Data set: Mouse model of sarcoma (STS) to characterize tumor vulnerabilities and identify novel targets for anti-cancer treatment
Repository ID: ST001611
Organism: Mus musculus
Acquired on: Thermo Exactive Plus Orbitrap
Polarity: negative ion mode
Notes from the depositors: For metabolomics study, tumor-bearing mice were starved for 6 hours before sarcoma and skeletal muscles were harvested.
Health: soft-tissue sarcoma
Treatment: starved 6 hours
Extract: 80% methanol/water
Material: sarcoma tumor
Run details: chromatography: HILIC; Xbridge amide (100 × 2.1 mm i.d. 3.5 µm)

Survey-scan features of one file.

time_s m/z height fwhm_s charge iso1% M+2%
521 587.184 1.7e4 6 - - -
521 545.172 1.5e4 6 - - -
521 168.981 1.3e4 24 - - -
521 221.067 8.2e3 7 - - -
522 725.239 4.9e4 7 1 35 -
522 265.075 1.4e4 25 - - -
522 127.076 8.2e3 21 - - -
522 187.061 7.9e3 23 - - -
524 238.912 4.8e4 20 - - -
524 273.157 2.5e4 7 - - -
524 252.970 2.3e4 24 - - -
524 447.211 1.7e4 9 - - -
524 136.950 1.1e4 21 - - -
524 241.018 1.1e4 22 - - -
524 309.171 9.2e3 23 - - -
524 131.091 9.0e3 24 - - -
525 202.026 1.2e5 67 - - -
525 181.010 2.9e4 23 - - -
525 240.964 2.0e4 23 - - -
525 150.042 1.4e4 17 - - -
525 154.056 1.4e4 19 - - -
525 174.954 1.2e4 13 - - -
525 178.985 1.2e4 22 - - -
525 120.017 1.2e4 24 - - -
525 110.036 1.0e4 24 - - -
525 217.014 9.5e3 19 - - -
525 272.089 8.8e3 19 - - -
525 184.994 8.5e3 19 - - -
525 148.973 8.4e3 21 - - -
525 206.950 7.8e3 9 - - -
527 159.015 2.4e5 29 1 12 2
527 132.982 1.2e5 26 - - -
527 155.010 4.2e4 13 - - -
527 154.947 3.5e4 24 - - -
527 200.955 2.9e4 20 - - -
527 116.929 2.7e4 23 - - -
527 224.916 2.3e4 16 - - -
527 201.022 2.3e4 19 - - -
527 198.954 1.9e4 20 - - -
527 193.100 1.8e4 25 - - -
527 260.892 1.7e4 16 - - -
527 204.026 1.4e4 23 - - -
527 228.932 1.3e4 12 - - -
527 204.970 1.2e4 16 - - -
527 135.031 1.2e4 12 - - -
527 192.920 1.1e4 16 - - -
527 336.888 1.1e4 20 - - -
527 163.008 8.7e3 23 - - -
527 240.948 8.3e3 10 - - -
527 162.960 8.3e3 13 - - -
528 166.984 1.8e5 30 1 2 -
528 172.958 6.7e4 24 - - -
528 117.004 3.9e4 25 - - -
528 134.973 3.6e4 23 - - -
528 188.939 2.4e4 16 - - -
528 256.996 2.3e4 23 - - -
528 156.943 2.0e4 19 - - -
528 167.983 1.9e4 40 - - -
528 194.982 1.9e4 23 - - -
528 194.906 1.6e4 10 - - -
528 210.959 1.6e4 21 - - -
528 127.015 1.2e4 26 - - -
528 182.989 1.2e4 20 - - -
528 168.949 1.1e4 19 - - -
528 767.252 1.0e4 6 - - -
528 264.909 1.0e4 12 - - -
528 240.907 9.9e3 19 - - -
528 180.958 8.8e3 20 - - -
530 176.044 6.4e4 24 - - -
530 130.062 3.7e4 27 - - -
530 187.010 2.4e4 27 - - -
530 155.002 2.2e4 35 - - -
530 239.040 1.8e4 9 - - -
530 461.227 1.7e4 6 - - -
530 141.012 1.3e4 16 - - -
530 196.994 1.2e4 22 - - -
530 260.162 1.2e4 6 - - -
530 331.114 7.8e3 7 - - -
531 176.984 9.1e4 28 - - -
531 827.272 6.8e4 7 - - -
531 204.913 4.1e4 9 - - -
531 232.976 2.9e4 29 - - -
531 203.030 2.4e4 61 - - -
531 283.029 1.9e4 25 - - -
532 256.938 5.4e4 5 - - -
532 194.938 3.7e4 26 - - -
532 155.059 3.3e4 25 - - -
532 214.928 2.6e4 4 - - -
532 138.942 2.4e4 4 - - -
532 154.068 1.4e4 17 - - -
534 196.926 2.4e5 6 - - -
534 232.902 1.9e5 6 - - -
534 160.949 1.9e5 5 - - -
534 238.859 1.8e5 5 - - -
534 116.960 1.6e5 5 - - -
534 254.891 1.5e5 5 - - -
534 192.018 1.5e5 5 - - -
534 230.913 1.3e5 5 - - -
534 236.918 1.3e5 4 - - -
534 196.983 8.5e4 5 - - -
